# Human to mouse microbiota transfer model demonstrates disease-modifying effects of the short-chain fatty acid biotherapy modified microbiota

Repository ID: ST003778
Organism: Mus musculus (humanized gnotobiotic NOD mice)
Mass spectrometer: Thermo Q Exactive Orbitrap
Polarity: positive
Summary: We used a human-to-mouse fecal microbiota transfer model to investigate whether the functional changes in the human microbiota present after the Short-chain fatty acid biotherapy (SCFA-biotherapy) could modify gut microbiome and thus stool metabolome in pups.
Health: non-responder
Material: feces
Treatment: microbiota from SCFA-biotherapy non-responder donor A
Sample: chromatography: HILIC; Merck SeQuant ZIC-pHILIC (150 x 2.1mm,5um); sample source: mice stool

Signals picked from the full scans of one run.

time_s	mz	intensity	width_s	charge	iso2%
633	254.114	8.1e7	16	-	-
633	366.166	1.2e7	15	1	-
633	347.095	7.5e6	23	1	-
635	186.077	5.3e7	17	1	1
635	168.066	2.2e7	14	-	-
635	342.139	2.1e7	20	1	-
635	262.129	9.4e6	56	-	-
635	255.117	9.1e6	16	-	-
635	228.051	7.8e6	15	-	-
635	192.139	7.4e6	55	1	-
637	141.066	2.9e8	23	1	-
637	123.055	4.9e7	23	1	-
637	268.118	6.7e6	31	-	-
640	261.095	1.9e7	44	-	-
641	339.155	7.8e6	27	1	-
641	240.087	5.5e6	30	-	-
642	297.145	1.6e7	15	1	-
642	343.162	1.2e7	41	-	-
642	308.135	6.9e6	24	-	-
643	162.076	5.7e6	37	-	-
644	232.118	8.2e6	35	-	-
644	208.082	5.5e6	16	-	-
645	182.082	6.3e7	11	1	-
645	144.066	6.9e6	22	-	-
646	210.066	7.3e6	15	-	-
646	220.108	5.6e6	15	1	-
647	437.096	1.4e7	13	1	-
648	190.050	3.1e7	16	1	-
649	230.043	8.8e7	16	1	2
650	208.061	6.2e8	15	1	-
650	162.055	1.2e8	15	1	-
650	252.025	5.5e6	18	-	-
650	254.139	5.3e6	15	-	-
651	269.088	2.7e7	15	-	-
651	360.165	1.1e7	26	1	-
651	291.070	9.7e6	16	-	-
653	130.087	4.0e7	15	1	-
653	137.046	3.7e7	15	1	-
653	218.103	1.3e7	43	-	-
653	204.087	8.3e6	58	-	-
654	196.109	1.1e7	16	1	-
654	308.144	5.3e6	13	-	-
655	274.140	2.8e7	20	1	-
655	268.104	7.8e6	16	-	-
655	217.119	5.7e6	22	-	-
656	301.090	1.2e7	43	1	-
657	307.141	4.9e7	17	-	-
657	198.077	1.5e7	20	-	-
657	152.057	8.1e6	16	-	-
657	250.129	7.3e6	35	-	-
659	301.151	1.6e7	35	1	-
661	216.087	8.1e6	30	-	-
663	132.102	6.0e7	16	1	-
663	184.061	1.1e7	39	1	-
663	399.176	6.3e6	25	-	-
663	150.078	2.6e7	16	1	-
663	139.119	1.1e7	15	-	-
663	236.092	1.0e7	20	-	-
663	258.109	9.2e6	34	1	-
663	378.177	6.8e6	78	-	-
665	174.124	9.8e6	15	1	-
667	161.092	1.5e7	16	1	-
669	173.093	1.2e7	16	1	-
670	139.051	1.5e7	22	-	-
671	118.086	1.3e8	18	-	-
671	184.072	1.7e7	27	1	-
672	289.140	1.7e8	18	1	2
673	311.122	6.6e7	18	1	-
673	119.090	8.0e6	15	-	-
675	219.134	8.8e6	14	1	-
675	128.071	5.9e6	29	-	-
675	144.102	5.9e6	16	-	-
676	154.050	1.3e7	14	1	-
677	260.113	1.6e7	22	-	-
677	160.097	8.3e6	17	-	-
678	160.061	1.0e7	25	1	-
681	212.094	5.5e7	20	1	-
681	277.090	1.3e7	34	-	-
681	228.087	7.3e6	36	-	-
682	150.059	6.2e7	14	1	5
682	133.032	1.2e7	13	1	-
683	170.082	5.0e7	14	1	-
683	261.181	1.1e7	14	1	-
683	302.136	1.4e7	32	-	-
686	157.061	5.2e7	14	1	2
686	174.113	1.7e7	16	1	-
687	236.150	1.7e7	15	1	-
690	268.104	6.2e6	18	-	-
691	327.168	1.3e7	38	1	-
693	174.077	6.7e6	16	1	-
694	188.092	2.0e7	38	1	-
694	186.113	2.0e7	16	1	8
694	187.108	1.4e7	21	1	-
695	175.072	6.4e6	20	-	-
696	290.124	2.1e7	20	1	-
696	345.178	1.3e7	17	1	-
696	258.182	1.3e7	15	1	-
696	205.098	8.9e6	16	-	-
696	218.129	7.8e6	17	-	-
698	130.050	9.5e6	15	-	-
698	261.145	6.5e6	25	-	-
698	222.098	5.8e6	18	-	-
699	189.124	1.5e8	15	1	1
699	162.113	1.8e7	14	1	-
699	204.135	1.5e7	17	1	-
700	251.103	5.7e6	20	-	-
702	200.104	9.6e6	26	1	-
702	244.080	6.9e6	63	1	-
703	229.069	1.5e7	29	1	-
704	330.116	8.4e6	53	-	-
705	288.108	2.1e7	85	-	-
707	259.141	7.7e6	16	-	-
708	276.156	5.0e7	17	-	-
710	341.207	8.4e6	16	1	-
711	260.125	6.2e6	42	-	-
711	277.160	5.8e6	17	-	-
712	244.093	6.6e6	17	1	-
712	247.129	5.4e6	24	-	-
714	132.113	2.4e7	68	-	-
714	206.103	7.6e6	45	1	-
714	275.124	6.3e6	91	-	-
714	205.082	5.4e6	18	-	-
717	310.150	6.5e6	22	-	-
719	198.088	6.7e6	15	-	-
719	258.134	6.0e6	18	-	-
720	288.204	1.1e7	32	-	-
720	330.155	7.9e6	47	-	-
721	230.103	1.7e7	15	1	-
722	242.103	2.1e7	19	-	-
722	104.071	1.5e7	14	1	-
724	232.118	7.3e6	32	1	-
725	175.108	7.2e6	14	-	-
725	184.061	5.7e7	35	-	-
725	260.197	7.7e6	31	1	-
725	342.139	5.4e6	39	1	-
728	303.119	7.4e6	29	1	-
729	239.140	1.8e7	15	-	-
729	278.124	1.6e7	25	-	-
730	318.130	7.0e6	24	1	-
731	172.108	7.3e6	15	-	-
735	130.087	4.9e7	15	-	-
735	246.109	5.5e6	34	-	-
735	406.102	7.9e6	57	1	-
736	335.161	1.3e7	15	1	5
736	296.099	1.3e7	22	-	-
738	190.108	9.5e6	24	-	-
738	203.053	8.1e6	25	-	-
742	118.086	7.1e7	15	1	-
744	124.100	8.5e6	15	-	-
745	238.071	6.7e6	46	1	-
746	274.092	1.3e8	29	1	2
746	314.085	5.8e7	35	1	-
746	336.067	5.4e6	28	-	-
747	202.071	8.0e6	18	-	-
748	218.114	3.5e7	18	-	-
748	189.124	1.8e7	14	1	-
748	258.134	1.0e7	17	-	-
749	240.123	1.1e7	14	-	-
750	182.093	2.3e7	18	1	-
750	232.130	5.8e6	16	-	-
751	146.118	6.9e7	14	-	-
751	258.097	1.1e7	21	-	-
751	180.102	9.1e6	12	1	-
751	343.162	6.8e6	19	-	-
752	230.114	6.0e7	18	1	-
752	270.097	2.0e7	44	-	-
752	202.083	9.7e6	18	1	-
753	189.074	6.2e6	16	-	-
755	305.135	7.9e7	18	1	-
755	294.119	1.8e7	25	1	-
755	316.101	9.0e6	24	1	-
755	407.166	6.5e6	14	1	-
756	327.116	6.9e7	19	1	2
756	116.057	5.7e6	5	-	-
757	218.103	1.2e7	28	-	-
757	302.136	5.5e6	24	1	-
758	162.113	4.9e7	14	1	-
758	428.141	1.3e7	24	-	-
759	116.079	5.6e6	15	-	-
760	122.085	3.2e7	15	-	-
760	196.097	1.4e7	14	1	-
761	116.071	7.4e8	15	1	-
761	170.093	9.4e6	18	1	-
761	273.145	8.5e6	17	-	-
762	178.108	7.5e6	15	1	-
762	310.150	5.4e6	27	-	-
763	361.172	2.7e7	28	-	-
764	254.103	3.3e7	42	1	-
764	286.128	1.9e7	18	1	-
765	158.093	1.4e7	15	-	-
765	190.144	1.3e7	13	1	-
766	156.077	1.4e7	15	-	-
766	180.087	6.6e6	17	-	-
767	124.039	1.3e7	15	1	-
769	256.082	6.4e7	15	1	-
769	272.113	3.6e7	17	1	2
769	220.118	1.4e7	36	-	-
770	174.077	1.4e7	35	1	-
772	128.954	2.0e7	94	-	-
772	192.087	6.1e6	24	-	-
773	164.092	2.7e7	16	1	-
773	286.090	7.8e6	25	-	-
774	199.083	7.8e6	19	-	-
775	160.151	6.6e6	5	-	-
775	160.122	8.5e6	12	-	-
776	264.108	1.4e7	35	1	-
776	290.123	8.7e6	18	1	-
776	492.169	8.2e6	21	1	-
777	277.090	1.3e7	19	-	-
777	269.113	6.0e6	19	1	-
778	160.133	1.1e9	13	1	-
778	161.131	5.4e6	12	-	-
779	204.087	1.1e7	47	1	14
779	206.103	9.0e6	40	1	-
780	146.118	8.1e7	13	1	-
780	290.135	1.0e7	38	1	-
782	182.082	4.8e7	16	1	-
782	205.082	1.4e7	35	1	-
782	165.055	6.6e6	16	-	-
783	146.081	2.5e7	16	1	-
783	134.081	1.9e7	15	1	26
788	276.120	3.5e7	28	1	-
789	281.150	6.9e6	15	-	-
792	166.054	1.2e7	15	1	-
792	357.179	5.4e6	21	1	-
793	175.108	9.1e6	21	-	-
794	274.188	9.0e6	18	1	-
795	258.110	7.1e6	30	-	-
796	320.146	9.7e6	40	-	-
798	176.092	6.2e7	16	1	-
799	234.098	7.9e6	22	1	-
800	246.109	7.3e6	17	-	-
801	337.137	8.5e6	16	-	-
802	315.155	9.3e6	21	-	-
802	246.182	7.9e6	18	-	-
803	248.113	1.1e7	43	1	-
803	262.140	5.6e6	16	1	-
806	259.129	1.2e7	45	-	-
806	319.100	7.8e6	53	-	-
808	347.095	7.3e6	67	-	-
809	240.087	4.4e7	14	1	1
809	260.124	2.4e7	37	1	-
809	326.145	6.5e6	50	-	-
812	443.274	6.6e6	48	-	-
813	258.098	2.5e7	19	1	-
815	342.166	2.7e7	19	-	-
815	442.271	2.1e7	50	-	-
816	286.140	2.3e7	26	1	-
816	277.140	1.3e7	34	1	-
817	364.148	1.4e7	19	-	-
817	104.071	1.0e7	16	-	-
818	239.140	6.7e6	16	-	-
819	365.182	5.5e7	17	1	3
819	266.124	2.2e7	22	1	-
822	283.141	2.3e7	17	1	-
822	168.077	2.0e7	19	1	-
822	162.077	9.6e6	42	-	-
822	303.119	8.0e6	26	1	-
822	130.087	6.1e6	20	-	-
828	140.035	8.8e6	32	-	-
829	226.071	6.1e6	46	-	-
830	214.072	6.8e6	31	1	-
830	332.133	5.8e6	37	1	-
832	241.130	7.0e6	16	-	-
834	417.199	7.0e6	22	1	-
835	272.125	6.8e7	16	1	2
835	148.097	6.3e6	14	-	-
836	306.119	2.0e7	22	1	-
838	90.055	7.3e6	14	-	-
838	258.134	6.2e6	29	1	-
840	250.129	2.0e7	19	1	-
841	285.145	1.4e7	16	1	-
845	176.092	9.7e6	36	-	-
845	258.110	6.4e6	15	1	26
846	224.113	1.3e7	24	1	-
846	238.072	8.0e6	28	1	-
848	192.066	9.2e6	28	1	-
849	236.113	1.0e7	20	1	-
851	297.145	6.8e6	15	1	-
852	277.140	5.7e6	15	-	-
855	288.108	8.0e7	17	1	-
855	273.145	8.7e6	16	1	-
855	146.081	7.8e6	19	1	-
856	291.155	2.3e7	16	-	-
860	276.144	4.9e7	21	1	5
860	269.150	9.7e6	18	-	-
861	198.044	1.1e7	22	1	6
861	273.108	5.5e6	17	-	-
864	307.150	3.7e7	22	1	-
864	239.139	1.9e7	16	-	-
864	342.140	7.6e6	82	-	-
865	132.066	7.0e7	15	1	1
865	190.072	8.8e6	19	-	-
865	226.072	5.9e6	15	1	-
866	301.151	1.2e7	17	1	-
867	203.140	1.6e7	19	1	-
867	205.082	8.8e6	16	-	-
869	358.161	5.7e6	20	-	-
870	252.108	4.0e7	44	-	-
870	120.066	1.8e7	17	1	-
871	446.152	1.7e7	20	1	-
874	156.077	9.5e7	18	1	-
875	217.130	1.7e7	15	1	-
875	132.077	1.3e7	15	1	-
875	110.071	5.5e6	16	-	-
877	253.119	5.7e6	12	-	-
878	316.150	5.9e6	15	-	-
880	225.124	3.7e7	14	1	-
880	302.135	1.7e7	20	-	-
881	203.053	1.9e7	48	1	-
881	129.066	6.5e6	14	-	-
881	229.130	4.0e7	24	-	-
881	204.098	8.8e6	19	-	-
883	134.081	9.5e6	18	1	-
884	189.124	2.5e7	15	-	-
885	266.124	5.5e7	17	1	2
885	175.072	1.5e7	18	1	-
885	278.124	5.8e6	16	-	-
887	229.119	4.1e7	82	1	-
887	90.055	2.1e7	12	1	-
888	145.097	5.5e6	17	-	-
891	417.199	1.6e7	44	1	-
892	348.129	2.7e7	21	1	3
893	148.061	1.1e8	15	1	-
893	306.119	2.2e7	19	1	-
893	301.138	1.1e7	15	-	-
894	299.160	2.8e7	15	1	-
896	256.118	5.8e6	25	1	-
898	227.139	7.3e6	21	-	-
899	357.165	7.1e6	24	1	-
900	276.119	2.9e7	22	-	-
901	175.108	1.1e7	14	1	-
901	148.080	6.5e6	15	1	-
901	130.050	5.8e7	18	1	-
901	273.156	9.1e6	30	-	-
902	224.056	7.8e6	19	1	-
903	147.077	1.1e8	15	-	-
903	146.093	4.6e7	15	1	-
904	154.088	1.2e7	15	-	-
904	188.056	6.6e6	18	1	-
904	236.124	5.7e6	16	-	-
905	308.134	1.6e7	18	-	-
907	271.129	2.0e7	16	1	-
911	104.071	7.2e6	5	-	-
912	320.145	5.3e7	16	1	4
912	255.134	1.7e8	14	1	2
913	301.153	1.1e7	16	-	-
916	244.202	1.1e7	24	-	-
917	134.045	1.3e7	14	1	-
919	329.172	8.5e6	21	1	-
920	494.285	1.2e7	70	-	-
922	118.086	6.9e8	16	1	-
922	266.124	1.4e8	34	1	-
922	101.060	7.1e7	16	1	-
922	100.076	3.4e7	16	-	-
924	176.103	4.0e8	15	1	1
924	118.078	5.6e6	14	-	-
925	104.071	7.5e7	16	1	-
925	118.071	6.3e6	14	-	-
925	87.044	6.2e6	16	-	-
925	118.095	5.5e6	16	-	-
925	322.187	5.3e6	24	-	-
928	493.282	3.3e7	78	-	-
928	198.098	1.4e7	42	1	-
928	203.114	5.5e6	16	-	-
928	345.165	5.4e6	16	1	-
929	212.122	6.8e6	17	2	-
930	122.081	1.1e7	21	1	-
930	276.167	5.3e6	18	-	-
933	146.081	3.4e7	21	1	-
934	252.108	1.9e7	22	-	-
934	243.108	6.1e6	16	-	-
935	219.027	1.4e7	14	1	-
936	434.190	1.3e7	27	1	-
936	281.064	6.6e6	13	1	6
938	191.067	5.3e6	15	-	-
940	337.161	8.4e6	19	-	-
940	275.160	7.5e6	17	-	-
943	303.167	1.2e7	17	1	-
946	164.092	2.0e7	16	1	-
948	315.155	5.8e7	26	1	2
948	234.134	6.4e6	44	-	-
950	371.182	1.3e7	16	1	-
951	323.145	8.4e6	34	-	-
952	311.161	7.4e6	15	1	-
953	176.103	1.9e8	15	1	1
953	159.077	7.2e7	14	1	-
954	192.160	1.7e7	16	1	-
954	214.059	3.2e7	15	1	-
955	106.050	7.9e6	14	-	-
965	230.187	5.2e7	23	1	1
965	281.150	1.9e7	14	1	-
965	375.176	1.7e7	17	1	-
965	218.150	1.4e7	17	1	-
965	427.245	7.8e6	18	1	-
967	246.157	2.1e7	20	1	4
968	288.094	7.3e6	82	-	-
973	329.171	1.8e7	15	1	-
973	360.150	1.5e7	52	-	-
973	381.080	1.5e7	46	-	-
